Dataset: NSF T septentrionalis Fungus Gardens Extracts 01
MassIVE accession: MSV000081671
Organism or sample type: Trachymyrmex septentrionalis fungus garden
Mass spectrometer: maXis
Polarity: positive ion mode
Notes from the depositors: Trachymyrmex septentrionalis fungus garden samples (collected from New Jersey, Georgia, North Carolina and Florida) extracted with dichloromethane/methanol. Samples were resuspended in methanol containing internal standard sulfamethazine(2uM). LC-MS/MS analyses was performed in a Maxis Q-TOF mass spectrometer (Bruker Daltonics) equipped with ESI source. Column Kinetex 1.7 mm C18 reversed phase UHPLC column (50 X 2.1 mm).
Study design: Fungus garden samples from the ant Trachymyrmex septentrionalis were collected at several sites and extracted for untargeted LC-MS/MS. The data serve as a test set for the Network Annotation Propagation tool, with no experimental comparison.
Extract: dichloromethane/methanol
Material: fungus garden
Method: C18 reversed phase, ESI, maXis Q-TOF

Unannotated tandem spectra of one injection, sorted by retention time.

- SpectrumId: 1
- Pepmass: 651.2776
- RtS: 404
	205.0442 = 285
	207.0966 = 624
	208.1037 = 344
	229.0798 = 187
	233.0781 = 315
	247.1299 = 301
	317.2108 = 320
	335.2169 = 277
	351.1874 = 170
	651.2756 = 999

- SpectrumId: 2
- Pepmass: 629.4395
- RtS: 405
	173.0577 = 72
	246.9802 = 54
	256.2080 = 63
	317.2065 = 999
	318.2153 = 183
	320.2117 = 52
	422.3278 = 51
	454.7391 = 53
	492.2142 = 63
	627.3908 = 101

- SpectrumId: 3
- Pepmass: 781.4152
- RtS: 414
	269.9919 = 46
	291.1613 = 52
	359.2832 = 42
	464.2630 = 44
	479.2750 = 41
	657.1927 = 40
	721.3881 = 135
	721.4301 = 90
	722.3922 = 53
	781.4143 = 999

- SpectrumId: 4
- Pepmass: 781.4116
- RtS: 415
	227.1760 = 32
	313.2398 = 25
	317.2012 = 47
	373.9485 = 25
	485.7307 = 27
	648.7609 = 25
	669.2578 = 27
	721.3873 = 116
	722.3762 = 60
	781.4109 = 999

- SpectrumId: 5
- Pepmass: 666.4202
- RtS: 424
	219.1459 = 152
	307.1862 = 171
	342.0847 = 128
	356.9556 = 114
	427.2765 = 129
	443.2101 = 129
	472.1900 = 117
	497.1279 = 148
	582.2444 = 194
	666.4233 = 999

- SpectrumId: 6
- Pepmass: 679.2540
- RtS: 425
	177.0209 = 277
	281.0786 = 971
	285.0771 = 249
	363.1554 = 245
	364.1789 = 241
	435.1027 = 569
	499.1358 = 614
	539.1646 = 999
	540.1693 = 724
	677.2947 = 611

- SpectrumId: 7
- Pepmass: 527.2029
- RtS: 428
	362.0593 = 75
	372.7982 = 115
	424.1812 = 76
	430.2869 = 102
	452.0460 = 78
	463.3506 = 74
	471.0723 = 128
	524.2995 = 176
	524.4417 = 90
	527.2062 = 999

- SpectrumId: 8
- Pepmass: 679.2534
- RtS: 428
	281.0820 = 446
	291.2301 = 186
	323.1271 = 188
	335.1200 = 123
	363.1646 = 136
	435.1098 = 172
	499.1402 = 354
	539.1706 = 999
	540.1771 = 223
	677.2880 = 164

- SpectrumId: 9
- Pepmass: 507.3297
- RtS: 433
	190.1475 = 70
	232.0038 = 74
	243.1272 = 70
	300.0614 = 64
	302.1643 = 66
	330.2868 = 54
	353.2058 = 58
	357.1892 = 51
	358.1570 = 55
	507.3282 = 999

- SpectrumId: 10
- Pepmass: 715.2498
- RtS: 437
	241.1261 = 108
	315.0676 = 115
	316.0684 = 131
	367.1231 = 107
	369.1237 = 141
	378.1003 = 128
	443.1382 = 105
	611.1844 = 175
	657.2194 = 111
	715.2520 = 999

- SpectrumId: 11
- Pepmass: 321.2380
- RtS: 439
	177.0199 = 214
	177.0512 = 99
	195.0271 = 91
	219.0653 = 999
	220.0711 = 104
	229.1018 = 103
	237.0767 = 270
	261.1305 = 84
	306.0836 = 160
	319.1894 = 103

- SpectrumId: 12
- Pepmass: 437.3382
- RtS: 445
	173.0953 = 94
	193.0493 = 98
	201.1634 = 103
	225.1212 = 123
	227.1806 = 103
	230.1597 = 92
	241.1524 = 110
	283.2711 = 318
	300.2941 = 199
	340.3167 = 999

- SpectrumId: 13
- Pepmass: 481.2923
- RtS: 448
	175.0205 = 93
	204.0576 = 88
	216.1803 = 79
	257.0972 = 114
	270.0059 = 135
	274.2335 = 137
	375.1826 = 132
	381.0986 = 108
	420.3371 = 88
	481.2884 = 999

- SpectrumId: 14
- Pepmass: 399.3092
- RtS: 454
	107.9542 = 59
	179.0667 = 152
	195.0598 = 150
	201.1638 = 74
	245.1843 = 80
	286.1425 = 152
	306.1772 = 168
	341.1106 = 135
	380.3235 = 100
	399.3087 = 999

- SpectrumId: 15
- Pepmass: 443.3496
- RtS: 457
	175.1098 = 325
	191.1751 = 180
	215.1839 = 195
	226.1427 = 227
	252.1931 = 233
	293.1158 = 189
	339.2545 = 193
	405.3458 = 263
	426.3378 = 211
	443.3475 = 999

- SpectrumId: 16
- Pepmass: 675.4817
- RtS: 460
	221.1133 = 999
	222.1181 = 517
	252.1196 = 211
	267.1015 = 143
	312.1265 = 128
	349.2312 = 566
	375.2050 = 142
	555.3578 = 127
	577.5212 = 128
	603.1916 = 143

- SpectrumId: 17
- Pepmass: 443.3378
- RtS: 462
	173.1004 = 514
	191.1154 = 634
	197.1312 = 610
	226.1830 = 765
	229.2276 = 586
	237.1700 = 682
	241.1908 = 999
	244.1427 = 700
	369.2375 = 574
	405.2291 = 556

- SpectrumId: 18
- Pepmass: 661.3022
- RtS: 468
	285.1059 = 134
	299.0898 = 172
	323.1496 = 131
	331.2228 = 141
	332.2377 = 147
	495.2979 = 129
	500.1342 = 136
	605.2564 = 134
	606.4555 = 144
	661.3105 = 999

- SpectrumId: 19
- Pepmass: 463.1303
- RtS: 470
	207.0349 = 186
	209.0346 = 139
	223.0587 = 202
	225.0424 = 999
	226.0442 = 159
	232.9989 = 146
	281.0483 = 237
	299.0623 = 644
	300.0598 = 458
	359.0273 = 179

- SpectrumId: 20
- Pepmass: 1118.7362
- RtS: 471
	507.1440 = 159
	513.0392 = 156
	587.3983 = 168
	678.6372 = 168
	694.6662 = 223
	696.6501 = 999
	697.6624 = 368
	786.1710 = 153
	945.3272 = 160
	955.9822 = 154

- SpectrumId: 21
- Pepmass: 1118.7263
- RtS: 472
	359.2483 = 101
	507.3068 = 112
	631.7964 = 102
	695.5074 = 94
	696.6476 = 999
	697.6475 = 417
	698.6461 = 163
	915.0932 = 88
	981.4903 = 116
	1116.9138 = 96

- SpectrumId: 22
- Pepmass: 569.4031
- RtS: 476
	201.1581 = 135
	239.1671 = 167
	336.0030 = 162
	339.1824 = 167
	377.3166 = 130
	469.0446 = 160
	488.3887 = 153
	497.3199 = 123
	503.3712 = 148
	569.3998 = 999

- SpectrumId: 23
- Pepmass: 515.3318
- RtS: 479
	203.0707 = 106
	233.1544 = 96
	298.3046 = 64
	307.1108 = 106
	454.3340 = 69
	459.3192 = 79
	468.3302 = 83
	471.3323 = 67
	472.2940 = 61
	515.3375 = 999

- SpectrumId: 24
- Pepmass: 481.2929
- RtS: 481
	197.1292 = 117
	264.1902 = 117
	319.1923 = 118
	324.1182 = 121
	340.3134 = 125
	355.2300 = 333
	365.1448 = 128
	410.1801 = 148
	472.3195 = 128
	481.2874 = 999

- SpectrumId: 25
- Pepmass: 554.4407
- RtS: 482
	196.8651 = 181
	272.1709 = 159
	283.2649 = 351
	313.2181 = 114
	325.2453 = 111
	340.3182 = 999
	341.3211 = 250
	383.2154 = 165
	508.3129 = 147
	552.4302 = 130

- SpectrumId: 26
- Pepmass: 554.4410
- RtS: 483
	233.0887 = 128
	299.1155 = 113
	317.0113 = 102
	340.3192 = 999
	341.3258 = 150
	366.3338 = 155
	373.2215 = 109
	476.9143 = 105
	495.3718 = 102
	551.4316 = 130

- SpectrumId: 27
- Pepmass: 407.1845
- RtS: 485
	195.0630 = 138
	199.1518 = 158
	217.1170 = 160
	218.1300 = 183
	229.0804 = 183
	285.1138 = 999
	286.1206 = 221
	305.1642 = 167
	309.0297 = 167
	347.2204 = 184

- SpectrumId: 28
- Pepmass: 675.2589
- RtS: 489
	207.0694 = 250
	219.0655 = 216
	235.0658 = 481
	269.0789 = 522
	283.0936 = 999
	289.1039 = 338
	297.1096 = 270
	321.1118 = 255
	349.1484 = 216
	514.4247 = 233

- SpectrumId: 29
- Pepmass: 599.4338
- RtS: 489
	192.9548 = 76
	225.1170 = 83
	229.0486 = 127
	256.9077 = 73
	319.1920 = 321
	320.2133 = 73
	336.4044 = 73
	337.2045 = 999
	338.2086 = 475
	430.2233 = 75

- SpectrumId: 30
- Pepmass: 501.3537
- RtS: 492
	170.1047 = 96
	217.1916 = 113
	220.9545 = 103
	326.2438 = 93
	348.1871 = 93
	372.2210 = 115
	417.0110 = 92
	423.3646 = 124
	499.3772 = 89
	501.3557 = 999
